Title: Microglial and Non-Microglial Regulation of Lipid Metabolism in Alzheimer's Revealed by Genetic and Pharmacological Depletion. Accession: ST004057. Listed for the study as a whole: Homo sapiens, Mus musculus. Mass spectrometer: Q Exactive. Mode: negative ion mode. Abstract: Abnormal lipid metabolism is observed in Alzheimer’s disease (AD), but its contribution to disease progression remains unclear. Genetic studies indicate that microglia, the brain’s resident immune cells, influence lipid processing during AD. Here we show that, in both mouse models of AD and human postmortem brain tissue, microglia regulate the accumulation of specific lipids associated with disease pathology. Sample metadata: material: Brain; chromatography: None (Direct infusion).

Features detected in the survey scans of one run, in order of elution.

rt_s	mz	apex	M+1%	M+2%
137	851.522	3.1e4	-	-
137	680.507	3.0e4	-	-
137	879.496	4.8e4	-	-
137	858.654	4.6e4	-	-
137	814.718	4.2e4	-	-
137	597.426	3.9e4	-	-
137	776.495	3.6e4	-	-
137	902.634	3.6e4	-	-
137	696.476	2.9e4	-	-
138	870.617	3.6e4	-	-
138	864.614	2.9e4	-	-
138	975.916	4.6e4	-	-
138	820.538	3.3e4	-	-
139	718.527	5.3e4	-	-
140	693.442	2.4e4	-	-
140	874.649	3.6e4	-	-
141	893.617	5.3e4	-	-
141	795.531	4.5e4	-	-
141	625.941	3.4e4	-	-
141	860.937	2.9e4	-	-
141	626.948	2.9e4	-	-
141	781.568	2.8e4	-	-
141	776.938	2.7e4	-	-
141	874.603	2.6e4	-	-
141	650.969	2.2e4	-	-
141	831.627	2.0e4	-	-
141	838.935	3.8e4	-	-
141	886.938	3.4e4	-	-
141	734.951	3.0e4	-	-
141	702.961	2.8e4	-	-
141	770.949	2.8e4	-	-
141	632.445	2.6e4	-	-
142	670.939	4.2e4	-	-
142	746.407	3.4e4	-	-
142	809.932	3.4e4	-	-
142	655.948	3.2e4	-	-
142	552.972	3.1e4	-	-
142	536.960	2.5e4	-	-
142	570.962	2.5e4	-	-
142	918.925	5.8e4	-	-
